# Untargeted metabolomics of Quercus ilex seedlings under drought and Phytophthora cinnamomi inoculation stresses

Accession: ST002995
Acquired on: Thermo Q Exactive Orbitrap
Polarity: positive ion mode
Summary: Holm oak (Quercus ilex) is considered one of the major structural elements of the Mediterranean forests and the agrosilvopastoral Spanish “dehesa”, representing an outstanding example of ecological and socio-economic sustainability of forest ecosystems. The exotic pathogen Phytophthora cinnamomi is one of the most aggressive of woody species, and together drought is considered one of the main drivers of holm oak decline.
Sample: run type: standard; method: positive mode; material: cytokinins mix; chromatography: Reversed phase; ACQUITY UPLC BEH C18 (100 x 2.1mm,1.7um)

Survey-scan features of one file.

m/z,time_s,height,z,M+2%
98.9611,599,3.6e5,-,-
377.3021,600,4.4e5,-,-
133.0291,600,2.4e5,-,-
177.0909,600,2.1e5,-,-
119.9818,601,2.9e5,-,-
116.9479,601,1.9e5,-,-
130.0174,601,1.6e5,-,-
152.9690,601,1.5e5,-,-
97.0282,601,1.9e5,-,-
124.0390,601,1.7e5,-,-
114.0398,601,1.5e5,-,-
607.2448,602,7.8e5,-,-
586.3154,602,7.5e5,-,-
569.2890,602,6.2e5,-,-
653.2412,602,3.6e5,-,-
171.0330,602,2.2e5,-,-
194.9796,602,2.1e5,-,-
116.0704,602,1.6e5,-,-
123.1165,602,1.6e5,-,-
293.2446,603,2.4e5,-,-
153.0544,603,1.4e5,-,-
725.3650,604,1.5e6,-,-
357.1464,604,5.3e5,-,-
227.2001,604,3.2e5,-,-
192.9793,604,2.4e5,-,-
138.0911,604,1.8e5,-,-
86.9528,604,1.7e5,-,-
329.1716,605,5.9e5,-,-
392.3127,605,3.1e5,-,-
180.9998,605,1.9e5,-,-
306.8942,605,1.6e5,-,-
146.9737,605,1.6e5,-,-
150.0082,605,1.4e5,-,-
116.9900,606,7.9e5,-,-
228.2319,606,5.7e5,-,-
371.2764,606,3.1e5,-,-
307.1890,606,1.7e5,-,-
415.3025,607,4.1e5,-,-
327.2502,607,3.1e5,-,-
459.3286,607,2.5e5,-,-
239.0885,607,2.3e5,-,-
106.9994,607,2.1e5,-,-
86.9552,607,2.0e5,-,-
203.1832,607,2.0e5,-,-
307.2240,608,1.3e6,-,-
353.2657,608,1.2e6,-,-
285.2421,608,3.7e5,-,-
124.9722,608,3.1e5,-,-
106.9635,608,1.7e5,-,-
86.0962,608,1.6e5,-,-
319.2240,609,6.7e5,-,-
311.2188,609,3.6e5,-,-
394.3286,609,1.4e6,-,-
116.9815,609,9.6e5,-,-
333.2760,609,8.6e5,-,-
265.2134,609,2.2e5,-,-
120.9589,609,2.1e5,-,-
267.2681,609,1.8e5,-,-
213.0730,609,1.7e5,-,-
313.2733,610,4.9e5,-,-
299.2575,610,3.1e5,-,-
116.9931,610,1.7e5,-,-
284.3307,612,3.8e5,-,-
231.0837,612,2.0e5,-,-
342.2694,612,1.8e5,-,-
201.0998,612,1.7e5,-,-
180.0863,612,1.6e5,-,-
485.1120,613,1.1e6,-,-
283.2240,613,5.2e5,-,-
269.2473,613,1.8e5,-,-
87.0827,613,1.6e5,-,-
172.0577,613,1.6e5,-,-
628.8585,613,1.8e5,-,-
141.0499,613,1.7e5,-,-
116.9900,614,9.4e5,-,-
235.2052,614,8.0e5,-,-
331.2240,614,7.8e5,-,-
193.0554,614,2.5e5,-,-
600.4672,614,2.3e5,-,-
223.1300,614,2.2e5,-,-
346.9572,614,2.1e5,-,-
279.1927,614,2.1e5,-,-
116.9819,615,1.3e6,-,-
375.2502,615,7.5e5,-,-
119.0853,615,5.3e5,-,-
135.0802,615,4.9e5,-,-
424.2711,615,3.0e5,-,-
380.2456,615,2.7e5,-,-
402.2584,615,2.7e5,-,-
512.4152,615,2.6e5,-,-
556.4418,615,2.3e5,-,-
71.9880,615,2.1e5,-,-
116.9479,615,2.0e5,-,-
171.0260,615,1.9e5,-,-
693.4747,615,1.7e5,-,-
241.1044,615,1.6e5,-,-
307.2603,616,7.8e5,-,-
343.1876,616,2.5e5,-,-
131.9952,616,2.3e5,-,-
269.1356,616,2.0e5,-,-
246.9888,616,1.8e5,-,-
349.2345,616,1.6e5,-,-
419.2759,617,4.2e5,-,-
425.1086,617,2.8e5,-,-
298.9149,617,2.1e5,-,-
161.9692,617,1.9e5,-,-
253.2134,617,5.3e5,-,-
300.2295,617,3.3e5,-,-
429.1972,618,2.3e5,-,-
213.0731,618,2.1e5,-,-
293.2083,619,6.2e5,-,-
130.9649,619,5.2e5,-,-
309.2761,619,2.2e5,-,-
365.2657,620,1.2e6,-,-
336.3102,620,6.6e5,-,-
151.0962,620,6.3e5,-,-
334.2711,620,3.5e5,-,-
350.2660,620,3.4e5,-,-
143.9504,620,2.2e5,-,-
198.9850,620,2.1e5,-,-
192.9792,620,1.9e5,-,-
139.0727,620,1.8e5,-,-
363.3098,621,9.3e5,-,-
407.3359,621,6.0e5,-,-
405.3332,621,4.1e5,-,-
146.9119,621,3.0e5,-,-
267.0324,621,2.7e5,-,-
169.0464,621,2.6e5,-,-
556.4412,622,9.6e5,1,-
451.3623,622,5.4e5,-,-
600.4670,622,5.3e5,-,-
605.4227,622,1.0e6,-,-
323.2188,622,6.9e5,-,-
367.2451,622,5.9e5,-,-
649.4491,622,4.4e5,-,-
644.4934,622,2.8e5,-,-
271.1513,622,2.4e5,-,-
83.0102,622,1.8e5,-,-
357.1464,623,5.5e5,-,-
475.3051,623,5.4e5,-,-
349.1809,623,4.4e5,-,-
87.0828,623,2.1e5,-,-
428.8015,624,5.4e5,-,-
707.4903,624,5.1e5,-,-
751.5166,624,4.0e5,-,-
497.3184,624,3.5e5,2,-
620.4417,624,3.3e5,-,-
197.1144,624,2.8e5,-,-
299.2577,624,2.6e5,-,-
133.9725,624,1.9e5,-,-
663.4646,625,7.7e5,1,-
406.7886,625,4.5e5,-,-
255.2315,625,4.0e5,-,-
450.8144,625,3.9e5,-,-
658.5086,625,3.8e5,-,-
365.2398,625,3.8e5,-,-
702.5352,625,3.1e5,-,-
527.4343,625,2.9e5,-,-
494.8406,625,2.8e5,-,-
519.3314,625,2.6e5,-,-
116.9928,625,2.4e5,-,-
206.0890,625,2.1e5,-,-
161.9855,625,2.1e5,-,-
431.2789,625,9.1e5,2,-
409.2662,625,8.7e5,-,-
472.8276,625,4.4e5,-,-
350.3260,625,2.6e5,-,-
331.2085,625,2.6e5,-,-
241.1042,625,2.3e5,-,-
387.2528,626,7.2e5,2,-
453.2923,626,6.2e5,2,-
189.0431,626,2.5e5,-,-
708.4939,626,2.3e5,-,-
262.9157,626,1.8e5,-,-
336.3256,627,1.0e6,-,-
295.2628,627,3.1e5,-,-
203.1832,627,3.1e5,-,-
210.0065,627,2.6e5,-,-
200.9736,627,2.5e5,-,-
138.0911,627,2.3e5,-,-
353.2083,628,1.2e6,-,-
303.2291,628,3.3e5,-,-
133.0395,628,2.3e5,-,-
517.3705,629,1.1e6,-,-
217.0467,629,2.7e5,-,-
201.0367,629,2.5e5,-,-
130.9649,630,5.1e5,-,-
335.2212,630,1.0e6,-,-
361.2343,630,5.3e5,-,-
116.9819,631,1.0e6,-,-
223.1296,631,2.3e5,-,-
304.9323,631,2.3e5,-,-
166.0641,631,2.2e5,-,-
159.9670,631,2.0e5,-,-
327.2291,632,7.2e5,-,-
107.0701,632,5.6e5,-,-
164.0011,632,2.7e5,-,-
186.0451,632,2.5e5,-,-
269.1357,632,2.4e5,-,-
150.9687,632,2.2e5,-,-
289.2734,632,2.1e5,-,-
333.2995,633,5.0e5,-,-
457.3128,633,4.8e5,-,-
313.2732,633,4.3e5,-,-
143.0677,633,2.4e5,-,-
164.1278,633,2.2e5,-,-
592.2741,633,2.0e5,-,-
217.0319,633,2.0e5,-,-
619.4382,634,1.3e6,1,-
151.0962,634,1.3e6,-,-
570.4567,634,1.3e6,1,-
421.3517,634,9.3e5,-,-
614.4829,634,7.2e5,-,-
195.1225,634,7.1e5,-,-
413.2866,634,6.3e5,-,-
255.2315,634,4.3e5,-,-
658.5092,634,4.1e5,-,-
225.9994,634,2.7e5,-,-
89.0595,634,2.5e5,-,-
413.3233,634,2.1e5,-,-
369.2604,634,8.1e5,-,-
509.4041,634,3.9e5,-,-
252.1660,634,2.9e5,-,-
104.1068,634,2.3e5,-,-
195.0651,634,2.2e5,-,-
390.3999,634,2.0e5,-,-
383.2636,635,1.4e6,-,-
325.2346,635,1.4e6,-,-
84.3165,635,9.8e5,-,-
199.1689,635,3.0e5,-,-
109.1010,635,2.4e5,-,-
489.2639,635,1.9e5,-,-
368.4246,636,1.0e6,-,-
332.3153,636,8.8e5,-,-
664.4678,636,3.6e5,-,-
218.9939,636,2.8e5,-,-
129.9593,636,2.5e5,-,-
177.0907,636,2.3e5,-,-
127.0152,636,2.1e5,-,-
165.0755,636,1.8e5,-,-
210.0065,637,2.6e5,-,-
237.0740,637,2.4e5,-,-
229.1408,637,2.2e5,-,-
271.1514,637,2.2e5,-,-
231.0837,637,2.1e5,-,-
339.2501,638,1.2e6,-,-
141.0908,638,2.0e5,-,-
176.9223,638,7.5e5,-,-
383.2763,638,3.5e5,-,-
171.0330,638,2.6e5,-,-
281.2085,638,2.3e5,-,-
312.8972,638,2.2e5,-,-
106.9994,638,2.2e5,-,-
405.2030,639,6.6e5,-,-
305.2447,640,1.4e6,1,-
116.9817,640,1.0e6,-,-
349.2707,640,2.8e5,-,-
150.9687,640,2.4e5,-,-
120.9589,640,2.2e5,-,-
217.0832,640,2.2e5,-,-
130.9647,641,4.3e5,-,-
130.1225,641,2.5e5,-,-
306.8942,641,2.0e5,-,-
104.0098,641,1.9e5,-,-
123.0914,642,1.8e5,-,-
281.2448,643,5.3e5,-,-
217.0318,643,2.4e5,-,-
116.9900,644,1.0e6,-,-
633.4543,644,6.2e5,-,-
584.4725,644,4.3e5,-,-
677.4805,644,3.4e5,-,-
193.0831,644,2.9e5,-,-
159.9821,644,2.3e5,-,-
408.3679,645,1.2e6,-,-
589.4279,645,1.2e6,-,-
452.3939,645,1.1e6,-,-
496.4201,645,8.6e5,-,-
364.3415,645,7.6e5,-,-
540.4463,645,7.6e5,-,-
391.3414,645,7.6e5,-,-
151.0962,645,6.9e5,-,-
395.2762,645,5.3e5,-,-
313.2732,645,3.0e5,-,-
628.4984,645,2.7e5,-,-
304.9322,645,2.7e5,-,-
133.0395,645,2.7e5,-,-
207.0988,645,2.3e5,-,-
262.9157,645,1.8e5,-,-
303.2315,645,1.1e6,-,-
351.2865,645,3.6e5,-,-
213.0730,645,2.6e5,-,-
167.9878,645,2.5e5,-,-
238.9068,645,2.1e5,-,-
371.1620,646,6.7e5,-,-
161.0958,646,5.7e5,-,-
265.1784,646,4.7e5,-,-
331.2087,646,3.7e5,-,-
177.0908,646,3.0e5,-,-
349.1821,646,2.3e5,-,-
233.1468,647,3.3e5,-,-
347.2552,648,5.4e5,-,-
124.0755,648,2.5e5,-,-
270.9099,648,2.3e5,-,-
292.2607,649,1.3e6,-,-
369.2396,649,9.4e5,-,-
130.9649,649,4.3e5,-,-
182.1021,649,2.2e5,-,-
339.1572,649,4.8e5,-,-
298.9150,649,2.5e5,-,-
402.9018,649,1.9e5,-,-
83.0101,650,2.4e5,-,-
148.1323,652,1.8e5,-,-
354.2480,653,2.2e5,-,-
363.2862,653,2.2e5,-,-
365.3021,653,1.4e6,-,-
116.9816,653,1.1e6,-,-
271.1513,653,2.8e5,-,-
489.2638,653,2.6e5,-,-
352.1023,653,1.8e5,-,-
367.2813,654,1.0e6,-,-
244.9099,654,2.6e5,-,-
225.9993,654,2.2e5,-,-
104.0097,654,2.2e5,-,-
383.2034,654,2.1e5,-,-
159.9820,655,2.2e5,-,-
231.0837,655,2.2e5,-,-
377.2114,656,3.4e5,-,-
212.1002,656,2.3e5,-,-
139.0543,656,2.0e5,-,-
305.2448,657,1.2e6,-,-
647.4582,657,3.4e5,-,-
223.1300,657,2.8e5,-,-
150.0082,657,2.4e5,-,-
149.8992,657,1.8e5,-,-
508.5809,657,1.3e6,-,-
74.0680,657,4.9e5,-,-
447.2562,657,4.1e5,-,-
186.1178,657,2.3e5,-,-
129.9593,657,2.1e5,-,-
139.0633,658,2.2e5,-,-
315.2291,659,1.0e6,-,-
130.9648,659,3.9e5,-,-
170.9573,659,2.8e5,-,-
223.1665,659,2.7e5,-,-
106.9994,659,2.6e5,-,-
349.2707,659,2.5e5,-,-
241.1042,659,2.5e5,-,-
295.1514,659,2.4e5,-,-
109.0622,659,2.3e5,-,-
207.0988,659,2.1e5,-,-
269.1722,659,2.0e5,-,-
116.9900,660,1.0e6,-,-
148.9738,660,2.1e5,-,-
525.3753,660,1.4e6,-,-
201.0997,660,4.2e5,-,-
231.0473,661,2.4e5,-,-
201.1222,661,1.8e5,-,-
339.2866,662,4.2e5,-,-
172.0323,662,2.3e5,-,-
180.9997,662,2.2e5,-,-
150.9687,662,2.2e5,-,-
238.9068,663,2.3e5,-,-
548.6122,664,7.5e5,-,-
130.9648,664,3.6e5,-,-
281.2085,664,2.3e5,-,-
272.1853,664,1.9e5,-,-
332.2919,664,1.1e6,-,-
301.1228,664,2.3e5,-,-
149.0057,665,1.2e6,-,-
116.9817,665,1.2e6,-,-
201.0994,665,5.1e5,-,-
165.9876,665,2.8e5,-,-
89.0845,665,2.0e5,-,-
87.0832,666,4.7e5,-,-
200.9735,666,2.4e5,-,-
353.3023,668,7.0e5,-,-
130.9647,668,3.6e5,-,-
219.1739,668,2.7e5,-,-
192.1593,668,2.4e5,-,-
217.0319,668,2.2e5,-,-
76.0755,668,2.1e5,-,-
162.0299,668,3.2e5,-,-
150.0179,668,2.9e5,-,-
283.1876,668,1.9e5,-,-
304.9323,669,2.5e5,-,-
83.0853,670,2.3e5,-,-
425.2139,670,2.3e5,-,-
72.0806,670,2.3e5,-,-
346.9571,670,2.2e5,-,-
101.0924,670,2.0e5,-,-
249.1840,671,2.4e5,-,-
124.9373,671,2.1e5,-,-
167.0676,671,2.1e5,-,-
130.9644,672,4.4e5,-,-
241.0678,672,3.1e5,-,-
167.9879,672,2.9e5,-,-
447.2169,672,2.3e5,-,-
71.9880,672,2.7e5,-,-
130.0554,672,2.7e5,-,-
223.1665,672,2.4e5,-,-
